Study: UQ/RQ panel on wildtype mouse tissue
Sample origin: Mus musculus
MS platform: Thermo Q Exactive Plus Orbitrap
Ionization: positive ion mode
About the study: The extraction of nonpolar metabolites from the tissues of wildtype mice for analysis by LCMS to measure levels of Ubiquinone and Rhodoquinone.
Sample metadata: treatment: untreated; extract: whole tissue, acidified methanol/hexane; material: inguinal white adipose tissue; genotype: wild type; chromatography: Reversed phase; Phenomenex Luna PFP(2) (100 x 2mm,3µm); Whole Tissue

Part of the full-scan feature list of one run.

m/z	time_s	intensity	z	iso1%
843.7	491	1.6e4	-	-
659.5	491	1.4e4	-	-
851.7	491	1.3e4	-	-
771.6	491	1.3e4	-	-
725.5	491	1.1e4	-	-
833.6	491	1.1e4	-	-
627.5	491	1.0e4	-	-
875.7	491	9.4e3	-	-
714.7	491	8.8e3	-	-
657.5	491	1.8e4	-	-
702.5	491	1.5e4	-	-
807.6	491	1.1e4	-	-
848.7	491	1.0e4	-	-
975.8	491	1.0e4	-	-
796.6	491	9.9e3	-	-
822.6	491	9.9e3	-	-
668.6	491	3.2e4	-	-
629.5	491	1.7e4	-	-
765.5	491	1.1e4	-	-
854.7	491	8.8e3	-	-
958.3	492	1.6e4	1	49
631.6	492	1.4e4	-	-
730.6	492	1.3e4	-	-
703.5	492	1.2e4	-	-
656.5	492	1.0e4	-	-
638.6	492	2.3e4	-	-
605.5	492	2.9e4	-	-
628.5	492	2.3e4	-	-
994.8	492	1.2e4	-	-
639.6	492	1.0e4	-	-
714.7	492	9.1e3	-	-
943.7	492	2.4e4	-	-
900.8	492	1.4e4	-	-
631.6	492	1.6e4	-	-
829.6	492	1.5e4	-	-
815.6	492	1.3e4	-	-
958.8	492	9.3e3	-	-
698.7	492	8.7e3	-	-
857.7	493	2.8e4	-	-
773.6	493	2.1e4	-	-
757.6	493	1.7e4	-	-
877.7	493	1.6e4	-	-
843.7	493	1.4e4	-	-
978.8	493	9.0e3	-	-
628.5	493	2.4e4	-	-
613.6	493	2.1e4	-	-
852.7	493	9.8e3	-	-
610.2	493	9.1e3	-	-
818.6	493	8.8e3	-	-
774.6	493	1.9e4	-	-
815.6	493	1.4e4	-	-
743.5	493	1.2e4	-	-
833.6	493	9.9e3	-	-
970.8	493	1.3e4	-	-
696.7	493	2.5e4	-	-
606.6	493	1.3e4	-	-
771.6	493	1.3e4	1	76
661.5	493	1.3e4	-	-
763.5	493	1.1e4	-	-
852.7	493	9.0e3	-	-
641.6	493	8.8e3	-	-
601.5	493	1.6e4	1	34
957.8	493	1.3e4	-	-
613.6	494	2.3e4	-	-
629.5	494	2.1e4	-	-
659.5	494	1.8e4	-	-
657.5	494	1.6e4	-	-
977.8	494	1.3e4	-	-
662.7	494	1.0e4	-	-
833.6	494	1.1e4	-	-
613.6	494	2.1e4	-	-
957.3	494	1.8e4	-	-
689.5	494	1.1e4	-	-
757.6	494	1.5e4	-	-
817.6	494	1.0e4	-	-
646.8	494	1.0e4	-	-
888.7	495	1.6e4	-	-
682.5	495	1.6e4	-	-
730.6	495	1.3e4	-	-
656.5	495	1.2e4	-	-
611.6	495	1.1e4	-	-
605.5	495	3.4e4	-	-
657.5	495	2.3e4	-	-
843.7	495	1.7e4	-	-
956.8	495	1.7e4	-	-
873.7	495	1.1e4	-	-
851.7	495	9.8e3	-	-
794.6	495	9.4e3	-	-
638.6	495	1.8e4	1	57
957.8	495	1.8e4	-	-
659.5	495	1.6e4	-	-
860.7	495	1.2e4	-	-
601.5	495	1.2e4	1	36
966.7	495	9.4e3	-	-
879.8	495	1.5e4	-	-
730.6	495	1.2e4	-	-
857.7	495	2.5e4	-	-
613.6	495	2.3e4	-	-
815.6	495	1.3e4	-	-
877.7	495	1.6e4	-	-
843.7	495	1.4e4	1	74
817.6	495	1.3e4	1	63
610.6	496	2.1e4	-	-
686.5	496	1.4e4	1	64
643.5	496	8.9e3	-	-
852.7	496	8.9e3	-	-
668.6	496	3.1e4	-	-
605.5	496	3.2e4	1	49
774.6	496	1.4e4	-	-
604.5	497	3.1e4	-	-
658.5	497	1.9e4	-	-
874.8	497	1.5e4	-	-
815.6	497	1.4e4	-	-
957.8	497	1.3e4	-	-
771.6	497	1.2e4	-	-
689.5	497	1.1e4	-	-
833.6	497	1.1e4	-	-
873.7	497	9.9e3	-	-
943.7	497	2.6e4	-	-
773.6	497	2.5e4	-	-
610.6	497	2.2e4	-	-
858.7	497	2.0e4	-	-
659.5	497	1.9e4	-	-
757.6	497	1.8e4	-	-
843.7	497	1.6e4	-	-
601.5	497	1.5e4	-	-
744.6	497	1.2e4	-	-
817.6	497	1.2e4	-	-
975.7	497	1.1e4	-	-
794.6	497	9.8e3	-	-
639.6	497	9.2e3	-	-
668.6	497	3.5e4	-	-
696.7	497	2.4e4	-	-
757.6	497	1.5e4	-	-
730.6	497	1.3e4	-	-
700.5	497	9.8e3	-	-
605.5	497	3.0e4	1	39
638.6	497	2.1e4	-	-
601.5	497	1.3e4	-	-
604.6	498	2.9e4	-	-
822.6	498	1.0e4	-	-
698.7	498	9.2e3	-	-
621.4	498	2.4e4	-	-
714.5	498	9.3e3	-	-
641.6	498	9.1e3	-	-
628.5	498	2.4e4	-	-
658.5	498	1.8e4	-	-
668.6	498	3.1e4	-	-
773.6	498	2.2e4	-	-
877.7	498	1.6e4	-	-
601.5	498	1.5e4	-	-
699.4	498	1.1e4	-	-
639.6	498	1.0e4	-	-
611.6	498	1.0e4	-	-
758.6	498	8.7e3	-	-
657.5	498	1.6e4	-	-
879.8	498	1.5e4	-	-
606.6	498	1.2e4	-	-
610.2	498	1.1e4	-	-
844.7	498	1.1e4	-	-
977.8	498	1.0e4	-	-
616.6	498	2.2e4	-	-
684.4	498	8.9e3	-	-
948.3	499	8.7e3	-	-
843.7	499	1.6e4	-	-
757.6	499	1.4e4	-	-
771.6	499	1.3e4	-	-
857.7	499	2.9e4	-	-
880.8	499	1.1e4	-	-
656.5	499	1.1e4	-	-
646.8	499	9.2e3	-	-
732.6	499	1.9e4	-	-
829.6	499	1.5e4	-	-
659.5	499	1.4e4	-	-
878.8	499	1.3e4	-	-
815.6	499	1.3e4	-	-
661.5	499	1.2e4	-	-
657.5	499	1.8e4	-	-
873.7	499	1.1e4	-	-
610.6	500	2.3e4	-	-
656.5	500	9.6e3	-	-
613.6	500	2.5e4	-	-
787.6	500	2.1e4	-	-
730.6	500	1.4e4	-	-
743.5	500	1.1e4	-	-
796.6	500	9.1e3	-	-
668.6	500	3.2e4	-	-
943.7	500	2.4e4	-	-
628.5	500	2.3e4	-	-
830.6	500	1.4e4	-	-
729.5	500	1.3e4	-	-
703.5	500	1.2e4	-	-
639.6	500	9.7e3	-	-
757.6	500	1.5e4	-	-
702.5	500	1.4e4	-	-
968.7	500	1.5e4	-	-
829.6	500	1.5e4	-	-
815.6	500	1.4e4	-	-
656.5	500	1.1e4	-	-
610.6	500	2.4e4	-	-
